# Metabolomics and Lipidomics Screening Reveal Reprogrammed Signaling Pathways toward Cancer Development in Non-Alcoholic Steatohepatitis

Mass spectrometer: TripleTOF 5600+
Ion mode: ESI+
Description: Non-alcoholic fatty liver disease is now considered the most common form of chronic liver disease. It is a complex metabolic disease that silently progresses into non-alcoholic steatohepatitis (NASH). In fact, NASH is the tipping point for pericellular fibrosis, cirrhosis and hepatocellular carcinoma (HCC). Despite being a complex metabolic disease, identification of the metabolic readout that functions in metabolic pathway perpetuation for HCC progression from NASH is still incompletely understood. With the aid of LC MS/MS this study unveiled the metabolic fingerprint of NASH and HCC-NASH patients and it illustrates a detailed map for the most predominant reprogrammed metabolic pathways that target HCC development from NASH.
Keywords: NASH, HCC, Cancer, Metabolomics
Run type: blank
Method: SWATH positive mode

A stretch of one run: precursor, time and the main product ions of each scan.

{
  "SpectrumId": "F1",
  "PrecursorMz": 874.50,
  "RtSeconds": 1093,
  "mz": [484.560,546.508,560.493,562.483,620.453,640.523,654.496,664.504,678.395,718.395,852.352,856.540,861.497,861.625,862.495,863.488,864.450,864.560],
  "abundance": [6,5,5,4,4,5,4,6,7,5,4,6,100,5,67,25,7,4]
}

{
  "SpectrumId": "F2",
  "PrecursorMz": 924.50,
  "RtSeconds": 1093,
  "mz": [634.426,678.428,692.379,694.369,706.357,708.350,710.345,752.331,766.286,770.307,784.279,838.244,842.232,905.523,906.523,907.521,921.458,922.012],
  "abundance": [21,13,27,16,16,19,27,13,23,13,17,18,18,100,55,35,20,46]
}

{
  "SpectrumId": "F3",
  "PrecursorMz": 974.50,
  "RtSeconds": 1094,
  "mz": [638.418,690.379,694.379,696.374,708.348,710.354,712.366,764.325,842.227,844.238,900.203,914.188,918.183,934.163,950.574,956.145,960.163,972.638],
  "abundance": [44,49,48,50,50,86,50,43,61,62,71,55,100,45,58,44,51,68]
}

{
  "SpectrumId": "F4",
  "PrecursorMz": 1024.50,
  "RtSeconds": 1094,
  "mz": [112.896,710.340,754.358,826.241,898.207,932.120,1002.118,1002.222,1004.098,1006.100,1006.749,1008.093,1010.073,1015.173,1015.642,1016.074,1017.118,1017.429],
  "abundance": [30,38,22,22,22,22,23,25,52,56,29,60,100,50,29,31,41,54]
}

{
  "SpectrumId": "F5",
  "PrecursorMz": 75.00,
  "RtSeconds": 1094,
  "mz": [50.018,53.003,53.038,55.054,56.048,58.030,58.868,59.049,60.047,60.081,61.026,69.044,70.063,72.044,72.078,73.062],
  "abundance": [3,18,8,8,3,2,3,100,8,10,7,24,7,3,12,7]
}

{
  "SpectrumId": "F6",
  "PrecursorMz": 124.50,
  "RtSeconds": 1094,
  "mz": [58.065,59.049,59.072,65.038,72.082,73.064,77.037,79.053,81.070,91.053,93.059,106.065,108.080,114.093,118.085,119.084,121.030,122.098],
  "abundance": [77,52,24,26,17,39,19,12,11,19,21,14,27,13,100,13,23,23]
}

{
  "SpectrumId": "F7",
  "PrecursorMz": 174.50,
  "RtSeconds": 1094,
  "mz": [73.066,91.054,93.067,102.091,105.071,107.082,117.067,133.064,135.045,135.102,149.024,152.144,158.099,158.155,163.042,163.125,170.099,171.148],
  "abundance": [21,16,17,18,22,17,21,19,35,35,74,19,23,100,21,21,19,18]
}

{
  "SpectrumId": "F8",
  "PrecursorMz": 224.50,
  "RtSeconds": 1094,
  "mz": [57.070,91.054,93.070,149.024,158.030,159.066,165.059,177.053,179.109,204.139,205.159,206.165,207.168,214.088,217.109,219.176,220.182,222.114],
  "abundance": [21,16,17,100,16,26,24,16,25,27,85,18,18,16,23,16,38,16]
}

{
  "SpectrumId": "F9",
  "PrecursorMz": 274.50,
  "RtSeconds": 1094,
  "mz": [57.071,121.028,149.024,150.025,191.087,201.045,205.087,221.114,256.302,270.317],
  "abundance": [4,5,100,13,4,4,7,2,5,4]
}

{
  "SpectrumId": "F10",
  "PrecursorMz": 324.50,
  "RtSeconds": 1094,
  "mz": [112.894,147.079,148.080,199.167,212.236,291.237,295.226,304.298,305.298,309.208,310.215,312.324,313.223,314.339,316.284,317.116,321.128,321.205],
  "abundance": [35,100,14,14,20,14,14,89,30,25,16,19,15,14,33,27,15,14]
}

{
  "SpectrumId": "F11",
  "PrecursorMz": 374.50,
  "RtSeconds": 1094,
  "mz": [112.896,129.053,147.076,149.023,167.034,266.997,267.998,335.288,352.227,354.236,355.071,356.067,357.063,357.273,366.291,371.099,371.323,372.106],
  "abundance": [16,18,20,100,15,65,26,12,19,24,97,35,22,13,22,48,13,12]
}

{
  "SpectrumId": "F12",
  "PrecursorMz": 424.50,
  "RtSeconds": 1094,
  "mz": [112.895,114.892,149.025,185.117,213.160,222.090,262.757,293.167,341.018,401.205,403.233,407.334,410.307,413.258,415.256,417.227,420.270,420.352],
  "abundance": [55,27,54,35,35,28,42,35,34,30,27,45,100,40,29,36,34,26]
}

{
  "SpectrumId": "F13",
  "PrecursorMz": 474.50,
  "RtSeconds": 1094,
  "mz": [112.896,133.087,147.066,221.087,227.203,341.024,342.021,343.018,369.125,429.089,430.093,431.089,445.120,446.125,447.130,451.367,457.274,468.391],
  "abundance": [20,20,41,26,31,83,42,23,20,69,38,22,100,42,30,62,26,46]
}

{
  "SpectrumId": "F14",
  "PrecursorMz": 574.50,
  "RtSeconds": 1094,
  "mz": [133.084,177.113,227.199,228.201,489.316,490.318,495.389,496.394,512.415,513.415,539.383,540.380,551.221,556.434,557.429,561.344,563.203,572.434],
  "abundance": [13,10,57,8,44,12,42,7,100,36,41,8,8,64,20,12,13,14]
}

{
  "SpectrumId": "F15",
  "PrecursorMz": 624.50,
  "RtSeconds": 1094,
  "mz": [221.084,227.200,355.072,356.070,533.345,534.342,556.441,557.446,583.405,600.431,601.437,607.226,610.182,611.180,612.178,613.186,621.362,622.374],
  "abundance": [17,57,62,18,66,22,79,23,25,20,20,28,100,66,47,24,83,35]
}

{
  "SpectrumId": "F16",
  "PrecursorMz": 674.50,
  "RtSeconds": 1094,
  "mz": [227.202,341.020,355.066,429.092,431.085,577.363,578.371,600.473,601.489,651.255,653.256,653.397,658.454,665.385,666.392,667.388,671.448,672.479],
  "abundance": [19,12,11,16,9,46,11,22,10,40,10,12,9,100,60,26,25,12]
}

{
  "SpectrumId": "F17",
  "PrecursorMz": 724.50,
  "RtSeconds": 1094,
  "mz": [227.201,262.759,621.407,683.453,701.377,704.498,707.328,707.429,708.498,709.412,710.418,711.416,712.419,712.484,715.491,716.475,717.355,722.395],
  "abundance": [11,5,13,4,5,6,6,6,5,100,39,15,4,6,18,7,7,5]
}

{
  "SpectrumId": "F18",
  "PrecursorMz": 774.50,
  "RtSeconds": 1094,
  "mz": [133.086,277.215,281.053,336.692,341.016,355.074,503.119,752.515,753.436,754.440,755.437,756.460,758.223,759.223,759.508,760.221,761.222,767.490],
  "abundance": [9,9,10,9,9,10,9,29,100,52,25,9,40,27,18,24,15,10]
}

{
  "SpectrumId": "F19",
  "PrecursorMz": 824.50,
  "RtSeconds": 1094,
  "mz": [355.071,449.651,632.418,801.481,803.510,804.373,808.484,811.525,812.519,813.514,816.516,817.467,818.465,819.473,820.451,820.563,821.478,821.546],
  "abundance": [4,5,5,4,11,5,7,5,10,5,5,100,59,17,6,17,4,9]
}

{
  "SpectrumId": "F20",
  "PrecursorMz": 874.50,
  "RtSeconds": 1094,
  "mz": [488.548,560.477,562.489,616.439,618.459,645.550,666.500,673.441,678.401,712.332,857.562,861.495,862.501,863.501,864.507,866.518,867.580,870.462],
  "abundance": [4,5,6,4,5,6,7,7,8,5,10,100,64,24,10,5,6,5]
}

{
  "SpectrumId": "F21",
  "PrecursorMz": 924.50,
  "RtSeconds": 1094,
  "mz": [692.393,696.370,710.354,712.335,766.322,768.320,782.303,784.288,826.271,830.261,888.259,905.526,906.539,907.529,908.251,914.488,916.573,922.013],
  "abundance": [15,10,22,12,12,16,12,14,11,12,14,100,55,35,14,11,19,79]
}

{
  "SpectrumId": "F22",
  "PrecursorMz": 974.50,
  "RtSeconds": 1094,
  "mz": [336.692,620.450,636.437,690.374,692.370,694.358,708.346,710.354,754.343,782.299,838.248,846.246,862.201,916.191,918.179,934.148,960.181,972.650],
  "abundance": [48,56,45,56,54,87,62,100,58,45,46,44,52,65,73,60,72,58]
}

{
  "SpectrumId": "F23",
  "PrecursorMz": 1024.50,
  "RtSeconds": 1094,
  "mz": [112.896,618.430,636.408,708.348,710.331,712.363,962.157,970.132,1002.448,1004.080,1006.094,1006.740,1008.082,1010.104,1012.047,1012.520,1014.454,1017.673],
  "abundance": [25,25,29,53,44,47,26,23,31,21,92,21,100,26,24,26,26,37]
}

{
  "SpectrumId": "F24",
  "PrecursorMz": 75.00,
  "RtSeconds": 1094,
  "mz": [50.017,51.022,52.031,53.001,53.039,54.039,55.013,55.054,56.051,58.066,59.049,60.048,60.081,61.030,69.044,70.066,72.080,73.067],
  "abundance": [7,7,3,10,10,3,3,4,5,8,100,8,7,9,29,13,7,6]
}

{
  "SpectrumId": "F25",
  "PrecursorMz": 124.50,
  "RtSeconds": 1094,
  "mz": [58.066,59.050,59.074,65.040,72.082,73.065,77.040,78.034,91.056,93.059,107.074,108.081,115.057,118.087,119.093,120.087,121.033,122.097],
  "abundance": [60,39,18,24,23,29,12,11,14,9,10,16,9,100,9,9,13,15]
}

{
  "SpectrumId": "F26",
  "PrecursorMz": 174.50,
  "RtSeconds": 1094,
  "mz": [59.050,73.067,81.070,91.054,105.071,107.051,107.080,121.089,135.046,135.103,148.081,149.025,149.118,158.096,158.156,163.040,163.122,171.150],
  "abundance": [18,30,15,19,17,17,19,14,28,39,17,86,22,33,100,17,16,15]
}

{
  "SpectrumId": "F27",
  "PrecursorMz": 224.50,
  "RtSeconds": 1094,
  "mz": [57.071,91.054,93.070,131.087,145.099,149.025,159.067,165.056,177.053,179.105,188.105,204.138,205.159,206.160,217.109,219.176,220.182,222.112],
  "abundance": [34,23,24,15,16,100,18,21,16,22,20,20,94,24,23,26,35,31]
}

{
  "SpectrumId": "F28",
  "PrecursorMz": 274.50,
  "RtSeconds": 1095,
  "mz": [57.069,112.895,121.028,149.023,150.026,158.190,186.222,191.086,201.048,205.085,251.190,256.300,266.155,270.279,270.312,271.223],
  "abundance": [4,2,4,100,11,3,2,5,4,8,2,7,2,5,3,2]
}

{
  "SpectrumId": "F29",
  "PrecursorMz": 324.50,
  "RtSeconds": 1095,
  "mz": [59.053,91.052,98.983,112.896,114.894,147.081,151.090,163.079,199.171,212.238,255.237,283.162,304.302,305.303,309.213,314.348,316.289,317.114],
  "abundance": [14,14,17,38,20,93,14,14,14,14,14,17,100,18,30,20,38,31]
}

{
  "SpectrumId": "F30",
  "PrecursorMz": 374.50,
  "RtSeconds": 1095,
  "mz": [73.048,112.898,129.057,149.025,163.077,167.036,267.005,268.007,268.993,354.246,355.072,355.293,356.072,357.079,363.317,371.110,371.319,372.100],
  "abundance": [21,16,22,100,13,15,39,13,12,14,46,13,22,12,14,28,24,16]
}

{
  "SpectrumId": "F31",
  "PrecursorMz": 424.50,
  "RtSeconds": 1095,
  "mz": [112.898,133.087,147.073,149.026,185.118,336.696,341.022,379.296,403.246,405.231,407.332,409.179,409.274,410.309,411.260,413.262,414.256,422.222],
  "abundance": [77,75,76,89,87,51,75,56,90,52,95,54,65,100,91,71,52,53]
}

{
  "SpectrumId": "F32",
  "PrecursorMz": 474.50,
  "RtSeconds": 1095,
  "mz": [112.895,133.086,147.065,207.030,221.085,227.202,295.108,341.017,342.022,343.016,369.123,429.089,430.096,445.119,446.121,447.117,451.369,468.389],
  "abundance": [21,17,27,23,32,31,19,76,29,19,17,58,28,100,49,33,45,50]
}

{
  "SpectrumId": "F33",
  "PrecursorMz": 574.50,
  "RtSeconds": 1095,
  "mz": [133.086,227.202,489.315,490.326,495.389,496.399,512.414,513.420,533.237,539.385,556.433,557.431,558.384,559.205,562.355,563.384,569.286,572.432],
  "abundance": [10,54,28,10,38,10,100,25,7,41,72,22,8,9,11,8,9,15]
}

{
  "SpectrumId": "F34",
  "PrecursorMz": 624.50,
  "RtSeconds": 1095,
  "mz": [221.085,227.203,355.074,356.076,533.349,539.414,556.446,557.444,583.412,600.446,601.442,607.236,610.187,611.190,612.181,613.184,621.366,622.366],
  "abundance": [18,56,47,20,47,18,66,23,25,38,18,29,100,66,52,25,96,45]
}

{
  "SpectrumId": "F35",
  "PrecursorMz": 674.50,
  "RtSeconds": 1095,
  "mz": [227.200,341.019,429.089,577.369,578.372,600.471,601.470,651.250,652.266,657.360,660.493,661.376,662.457,665.389,666.393,667.395,671.456,672.466],
  "abundance": [24,14,13,35,11,28,12,29,10,9,8,10,11,100,38,18,19,14]
}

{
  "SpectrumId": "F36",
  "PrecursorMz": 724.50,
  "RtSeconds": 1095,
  "mz": [227.203,621.400,622.414,644.495,665.422,702.386,705.339,708.469,709.413,710.418,711.424,712.445,715.336,715.494,716.285,716.478,716.530,717.472],
  "abundance": [15,18,6,11,7,6,15,6,100,54,22,7,8,19,6,7,8,6]
}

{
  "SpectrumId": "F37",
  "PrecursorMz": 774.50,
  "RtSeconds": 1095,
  "mz": [133.086,227.201,233.186,336.686,752.512,753.432,754.446,755.443,756.450,758.211,759.217,759.495,760.220,760.383,761.224,762.220,763.214,772.413],
  "abundance": [10,7,6,6,45,100,36,30,6,35,31,11,17,9,16,6,7,8]
}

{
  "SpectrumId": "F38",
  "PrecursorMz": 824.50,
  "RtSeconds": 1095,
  "mz": [227.200,336.692,355.074,474.572,486.568,732.645,801.584,802.526,810.457,811.512,812.500,813.500,817.472,818.477,819.477,820.465,820.568,821.570],
  "abundance": [4,3,3,3,3,5,4,3,4,4,6,6,100,42,18,5,15,4]
}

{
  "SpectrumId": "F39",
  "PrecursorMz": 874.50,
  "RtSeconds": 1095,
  "mz": [560.503,616.451,618.446,647.587,650.520,660.420,834.454,852.559,861.495,862.498,863.481,863.543,864.491,864.594,865.530,866.567,867.526,867.576],
  "abundance": [5,4,5,5,6,7,5,5,100,34,15,7,8,7,6,6,5,5]
}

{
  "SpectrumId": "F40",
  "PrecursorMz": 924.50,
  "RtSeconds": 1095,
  "mz": [616.462,634.432,636.417,690.382,692.389,694.370,708.336,710.363,752.343,766.315,780.271,800.277,905.527,906.269,906.529,907.522,908.239,922.012],
  "abundance": [16,23,26,16,30,68,31,21,21,22,15,17,100,20,66,25,17,67]
}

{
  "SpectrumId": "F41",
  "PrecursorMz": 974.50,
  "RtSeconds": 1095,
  "mz": [634.420,694.371,708.350,710.331,712.347,714.366,766.323,768.319,858.202,902.204,906.179,912.180,916.151,918.161,950.541,951.547,958.188,965.569],
  "abundance": [51,78,44,69,91,57,67,64,57,78,61,50,48,67,45,100,63,57]
}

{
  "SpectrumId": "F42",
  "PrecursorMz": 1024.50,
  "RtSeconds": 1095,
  "mz": [562.497,645.435,678.397,708.367,712.352,860.209,930.148,944.151,972.115,1002.122,1004.081,1008.107,1010.079,1012.078,1015.084,1017.131,1018.669,1019.080],
  "abundance": [75,53,54,37,47,48,43,54,43,51,78,48,100,59,37,90,37,45]
}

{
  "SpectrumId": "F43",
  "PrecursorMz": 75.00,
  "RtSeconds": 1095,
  "mz": [50.016,51.024,53.002,53.039,55.056,56.049,58.027,58.877,59.049,60.048,60.081,61.027,67.993,69.044,70.065,72.043,72.083,73.063],
  "abundance": [3,3,7,7,5,3,5,5,100,14,11,12,3,30,16,5,9,4]
}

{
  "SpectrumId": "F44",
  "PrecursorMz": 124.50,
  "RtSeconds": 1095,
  "mz": [55.055,58.065,59.050,59.073,65.039,72.082,73.066,77.039,79.054,81.072,91.055,93.059,105.070,108.082,114.095,118.088,119.089,121.032],
  "abundance": [7,49,35,16,23,13,32,11,9,8,15,12,7,13,19,100,11,18]
}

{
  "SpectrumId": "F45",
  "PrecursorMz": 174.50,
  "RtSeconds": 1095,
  "mz": [55.054,69.071,73.066,89.062,107.049,112.897,115.056,133.068,135.045,135.103,144.074,149.025,158.100,158.156,163.125,165.070,170.098,171.150],
  "abundance": [20,18,27,20,25,22,19,23,42,24,18,61,20,100,18,18,19,18]
}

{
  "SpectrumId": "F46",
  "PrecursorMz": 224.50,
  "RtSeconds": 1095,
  "mz": [57.071,73.064,91.054,117.069,137.095,149.023,159.062,163.072,165.059,177.053,179.105,204.143,205.156,207.165,211.105,220.184,221.150,222.113],
  "abundance": [20,18,19,14,15,100,37,14,17,30,17,19,58,32,15,26,19,16]
}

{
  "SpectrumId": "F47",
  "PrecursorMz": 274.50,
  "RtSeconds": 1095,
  "mz": [57.069,112.895,121.029,149.022,150.026,186.220,191.086,201.047,205.083,255.168,256.298,257.299,270.297],
  "abundance": [3,2,4,100,17,3,3,3,9,2,8,2,8]
}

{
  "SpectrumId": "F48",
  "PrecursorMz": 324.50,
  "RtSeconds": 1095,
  "mz": [59.054,91.054,112.895,114.893,119.087,133.090,147.081,212.242,227.188,279.226,291.236,304.301,305.305,309.203,312.327,313.247,316.288,317.115],
  "abundance": [14,16,26,15,13,13,74,13,12,19,12,100,22,23,18,16,15,28]
}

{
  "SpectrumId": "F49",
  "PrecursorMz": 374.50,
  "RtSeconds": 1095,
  "mz": [129.056,147.077,149.024,163.075,167.035,266.999,268.000,335.278,341.095,354.242,355.072,356.073,357.074,365.158,365.279,366.317,371.104,371.317],
  "abundance": [27,21,100,19,20,40,17,18,15,15,87,40,18,22,15,15,38,15]
}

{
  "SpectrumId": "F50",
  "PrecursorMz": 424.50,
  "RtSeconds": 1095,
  "mz": [112.895,114.892,147.079,149.024,185.117,283.173,295.108,341.022,385.147,401.175,404.252,407.195,408.284,410.304,413.270,415.258,421.232,422.250],
  "abundance": [54,38,44,94,50,58,47,46,41,39,72,50,56,48,100,77,73,52]
}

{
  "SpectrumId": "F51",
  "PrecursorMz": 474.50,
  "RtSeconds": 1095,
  "mz": [112.896,147.066,207.032,221.083,227.202,281.054,341.019,342.023,369.123,429.091,430.092,445.118,446.126,447.116,451.357,461.280,462.150,468.394],
  "abundance": [21,34,19,26,31,20,100,31,23,72,23,91,40,36,59,20,27,45]
}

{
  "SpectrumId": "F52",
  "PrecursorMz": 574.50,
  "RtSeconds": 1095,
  "mz": [133.088,227.202,228.205,489.323,490.319,491.327,495.390,496.395,512.420,513.420,517.378,539.393,553.357,555.420,556.428,557.436,564.353,572.435],
  "abundance": [12,61,12,39,10,10,46,15,100,49,9,55,12,11,81,22,10,27]
}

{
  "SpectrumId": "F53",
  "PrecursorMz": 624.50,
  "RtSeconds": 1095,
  "mz": [221.085,227.201,355.071,356.069,533.346,556.441,557.442,583.409,584.416,600.441,601.432,607.232,610.181,611.187,612.181,613.180,621.361,622.367],
  "abundance": [16,50,55,22,46,66,28,22,15,38,36,19,96,49,47,21,100,42]
}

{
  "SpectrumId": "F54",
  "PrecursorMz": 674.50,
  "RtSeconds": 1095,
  "mz": [227.201,281.048,341.020,355.074,429.086,577.372,578.369,600.468,601.473,621.401,651.253,652.260,660.476,665.388,666.390,667.407,671.449,672.472],
  "abundance": [21,7,10,14,24,42,10,38,15,12,21,23,9,100,43,32,20,13]
}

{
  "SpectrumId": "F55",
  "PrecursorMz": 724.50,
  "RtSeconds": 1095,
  "mz": [133.085,227.201,336.676,618.422,621.390,622.405,644.491,645.491,701.393,703.374,709.414,709.501,710.407,711.409,712.426,713.406,715.476,718.541],
  "abundance": [10,11,6,6,21,9,16,11,10,7,100,6,54,20,12,12,27,8]
}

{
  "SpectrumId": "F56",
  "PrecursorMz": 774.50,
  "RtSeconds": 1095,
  "mz": [133.085,277.216,281.054,735.481,752.515,753.445,753.513,754.443,754.528,755.441,758.216,759.234,759.508,760.218,761.222,761.519,762.210,772.467],
  "abundance": [13,9,18,12,100,75,42,48,20,27,45,21,19,16,10,10,9,10]
}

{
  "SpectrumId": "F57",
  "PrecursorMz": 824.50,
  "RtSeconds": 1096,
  "mz": [112.895,355.066,472.568,692.365,801.498,803.451,804.539,810.538,811.525,812.530,813.475,817.479,818.476,819.474,820.479,820.562,821.533,822.501],
  "abundance": [2,3,2,2,3,4,4,3,4,4,5,100,58,16,7,8,7,3]
}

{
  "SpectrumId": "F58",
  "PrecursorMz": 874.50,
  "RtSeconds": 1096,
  "mz": [468.574,560.495,666.479,674.402,678.403,680.417,734.374,778.473,811.527,852.435,853.532,861.498,862.500,863.504,864.517,865.508,869.520,870.526],
  "abundance": [4,6,4,5,4,7,4,8,4,5,5,100,52,19,7,4,4,4]
}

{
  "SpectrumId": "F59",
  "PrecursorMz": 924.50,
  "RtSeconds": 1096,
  "mz": [470.576,620.443,636.406,640.410,690.391,692.365,694.381,696.390,708.353,710.336,782.279,784.288,842.242,905.525,906.515,907.522,908.255,922.013],
  "abundance": [12,12,11,12,14,15,18,13,14,11,12,11,13,100,44,22,11,55]
}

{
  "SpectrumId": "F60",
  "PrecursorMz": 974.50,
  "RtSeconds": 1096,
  "mz": [558.494,632.443,638.415,690.385,692.380,694.361,696.377,844.235,846.235,860.213,900.192,914.150,916.177,918.169,920.145,934.135,950.564,972.648],
  "abundance": [50,70,55,53,66,71,53,67,64,64,69,81,82,100,61,98,68,56]
}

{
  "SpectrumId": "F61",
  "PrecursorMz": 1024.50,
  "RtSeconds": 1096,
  "mz": [708.320,714.381,887.233,942.180,960.169,1002.076,1004.123,1006.077,1008.051,1008.097,1010.056,1012.090,1014.050,1017.610,1019.100,1020.171,1022.084,1022.423],
  "abundance": [42,53,70,48,57,49,100,70,75,71,92,96,50,67,50,67,67,100]
}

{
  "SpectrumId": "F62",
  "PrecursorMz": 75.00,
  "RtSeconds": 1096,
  "mz": [53.003,53.041,54.035,56.048,59.050,60.044,60.083,61.028,68.048,69.045,70.065,72.045,72.082],
  "abundance": [16,2,2,4,100,8,6,8,6,29,13,5,5]
}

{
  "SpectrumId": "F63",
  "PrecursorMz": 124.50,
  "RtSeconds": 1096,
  "mz": [55.054,58.065,59.050,59.072,65.039,67.050,72.083,73.064,77.038,78.035,79.054,91.054,93.058,109.012,117.070,118.086,121.032,122.095],
  "abundance": [13,80,48,19,30,11,11,45,17,18,18,31,16,12,11,100,21,19]
}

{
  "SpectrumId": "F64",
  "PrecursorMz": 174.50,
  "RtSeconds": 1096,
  "mz": [57.069,73.064,77.039,91.053,93.068,107.077,115.052,121.027,133.069,135.043,135.099,149.024,149.117,158.096,158.153,163.041,163.125,165.068],
  "abundance": [16,40,18,24,17,17,20,16,21,49,32,81,18,25,100,18,23,17]
}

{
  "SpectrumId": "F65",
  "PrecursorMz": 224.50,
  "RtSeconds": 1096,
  "mz": [57.069,73.064,77.037,135.118,145.103,149.024,159.066,165.058,177.053,179.106,193.119,193.161,195.138,204.137,205.161,207.163,217.107,220.181],
  "abundance": [19,18,15,15,15,100,34,15,15,22,15,16,16,23,85,19,25,30]
}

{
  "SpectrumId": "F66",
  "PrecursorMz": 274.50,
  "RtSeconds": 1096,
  "mz": [57.069,121.027,149.023,150.026,186.225,191.083,201.045,205.085,251.190,256.300,270.278,270.315],
  "abundance": [4,3,100,10,2,2,4,7,2,9,2,3]
}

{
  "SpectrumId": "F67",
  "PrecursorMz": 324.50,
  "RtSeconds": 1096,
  "mz": [91.055,98.985,111.117,112.897,147.082,151.097,163.078,221.118,293.169,301.146,304.302,305.306,307.242,309.208,311.167,314.343,316.287,317.118],
  "abundance": [24,22,20,30,100,26,20,21,22,20,94,27,32,27,25,27,31,27]
}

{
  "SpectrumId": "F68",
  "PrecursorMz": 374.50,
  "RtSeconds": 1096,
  "mz": [129.055,147.071,149.023,163.074,167.034,266.997,335.271,354.243,355.068,356.071,359.206,365.152,365.298,366.303,371.102,371.224,371.317,372.235],
  "abundance": [18,20,100,30,15,40,14,20,61,14,18,26,14,14,24,15,15,17]
}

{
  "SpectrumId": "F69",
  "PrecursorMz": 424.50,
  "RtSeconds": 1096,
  "mz": [112.894,133.086,147.076,149.021,185.113,227.200,341.022,403.347,404.244,404.389,405.227,407.314,409.184,409.276,410.298,413.254,415.257,421.245],
  "abundance": [53,66,79,71,55,62,78,72,68,56,55,82,67,84,100,76,70,72]
}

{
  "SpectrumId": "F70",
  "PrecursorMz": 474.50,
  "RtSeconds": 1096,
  "mz": [73.046,112.894,147.066,207.031,221.084,227.200,341.015,342.018,343.012,429.082,430.087,445.117,446.121,447.118,451.356,461.281,467.366,468.380],
  "abundance": [18,30,32,24,27,35,100,36,26,54,20,67,27,23,31,20,21,26]
}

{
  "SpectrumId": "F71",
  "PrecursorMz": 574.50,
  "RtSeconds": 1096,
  "mz": [89.062,133.087,227.201,228.208,489.315,495.399,496.390,512.416,513.419,539.380,541.418,555.301,556.430,557.309,557.435,558.428,562.362,572.437],
  "abundance": [9,14,52,9,32,25,13,100,21,31,12,9,60,9,23,13,10,20]
}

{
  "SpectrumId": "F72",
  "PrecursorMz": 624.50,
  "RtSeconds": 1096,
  "mz": [221.083,227.201,355.072,356.071,533.348,539.416,556.446,557.443,583.399,584.412,600.443,601.442,610.190,611.188,612.182,613.187,621.360,622.378],
  "abundance": [19,34,70,18,56,21,100,43,24,16,35,26,90,59,47,17,88,31]
}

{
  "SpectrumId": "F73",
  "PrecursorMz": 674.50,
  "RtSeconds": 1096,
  "mz": [227.197,341.015,355.070,429.093,430.086,431.088,577.366,578.373,600.464,601.465,651.253,652.259,665.384,666.387,667.393,668.384,671.458,672.474],
  "abundance": [20,16,14,22,11,10,47,14,79,28,33,14,100,38,28,10,36,16]
}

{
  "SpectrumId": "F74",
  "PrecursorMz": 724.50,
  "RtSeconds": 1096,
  "mz": [227.195,336.689,621.398,622.398,644.484,645.489,693.358,701.386,702.372,703.375,707.427,708.326,709.420,710.406,711.402,715.477,716.484,718.335],
  "abundance": [12,11,26,9,11,13,9,13,9,9,7,13,100,48,32,11,20,11]
}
